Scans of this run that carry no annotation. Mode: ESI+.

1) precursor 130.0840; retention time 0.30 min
84.0757	12
112.0808	30
130.0830	100

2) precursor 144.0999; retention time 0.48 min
84.9563	8
86.0559	5
141.9542	6
144.0990	100

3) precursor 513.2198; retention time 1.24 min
84.0381	5
145.0005	6
145.0268	16
158.0893	13
165.0530	7
175.1289	7
177.0504	48
178.0671	7
230.0030	7
274.8631	5
275.1124	5
323.0670	6
327.1646	7
351.1374	8
351.1700	19
352.1743	6
451.9686	7
513.2225	100

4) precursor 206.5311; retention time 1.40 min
98.9667	9
105.0293	100
114.9675	12
117.9321	9
135.0365	11
135.9927	11
147.0470	14
150.9879	10
155.0932	19
163.9883	12
168.9760	8
174.9659	11
177.0496	11
179.0323	12
185.0981	12
191.0599	13
192.9989	13
195.0231	9

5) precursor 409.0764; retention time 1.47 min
85.0245	11
127.0388	10
134.0296	8
143.0665	10
145.0258	12
156.9912	10
158.9910	8
162.9626	7
177.0523	26
178.0568	24
199.0356	77
233.0260	39
235.1334	7
246.8781	10
269.0391	8
294.0594	8
314.0096	14
409.0801	100

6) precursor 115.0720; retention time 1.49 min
90.9428	7
97.0612	43
98.0512	10
115.0717	100

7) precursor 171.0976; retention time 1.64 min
91.0499	6
105.0313	25
125.9626	7
129.9812	6
130.0022	6
147.1093	10
147.9885	7
148.0116	7
150.9681	5
171.0967	100

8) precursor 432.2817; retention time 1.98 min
89.0554	21
128.0686	13
133.0807	32
151.0962	11
161.1131	10
176.0643	10
176.9641	12
177.0446	9
178.1185	13
221.1357	7
253.0381	14
309.1873	9
347.0704	8
360.9002	14
364.9555	10
415.2561	100
416.2491	17
432.2874	55

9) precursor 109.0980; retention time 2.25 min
77.9934	11
81.0589	5
86.9994	6
109.0972	100

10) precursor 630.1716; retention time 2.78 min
147.0634	13
153.0162	26
177.0519	18
281.0637	4
303.0862	100
304.0945	14
331.0982	8
345.0992	5
359.0469	11
377.0567	7
395.0552	5
431.1341	9
449.1443	17
465.1374	16
466.1450	5
476.1158	26
503.0791	6
630.1735	43

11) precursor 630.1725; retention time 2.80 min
85.0240	27
129.0545	13
147.0636	13
153.0151	27
177.0509	19
281.0663	9
303.0840	100
304.0911	26
359.0468	11
369.1014	10
377.0639	15
431.1340	11
449.1478	20
449.1873	10
465.1359	27
476.1171	84
611.2035	12
630.1730	22

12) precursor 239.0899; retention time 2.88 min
84.9572	10
89.0487	9
98.9033	9
145.0487	7
150.9708	13
160.0523	12
181.0407	12
186.0155	8
197.0077	11
204.0287	7
209.9898	9
216.0325	13
222.0269	6
223.1161	7
234.9840	13
239.0868	100

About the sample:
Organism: Citrus sinensis
MS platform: maXis 4G
Study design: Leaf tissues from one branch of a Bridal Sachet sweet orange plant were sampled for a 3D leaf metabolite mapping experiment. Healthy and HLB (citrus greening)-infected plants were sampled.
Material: leaf
Extract: ethanol (100%)
Dataset: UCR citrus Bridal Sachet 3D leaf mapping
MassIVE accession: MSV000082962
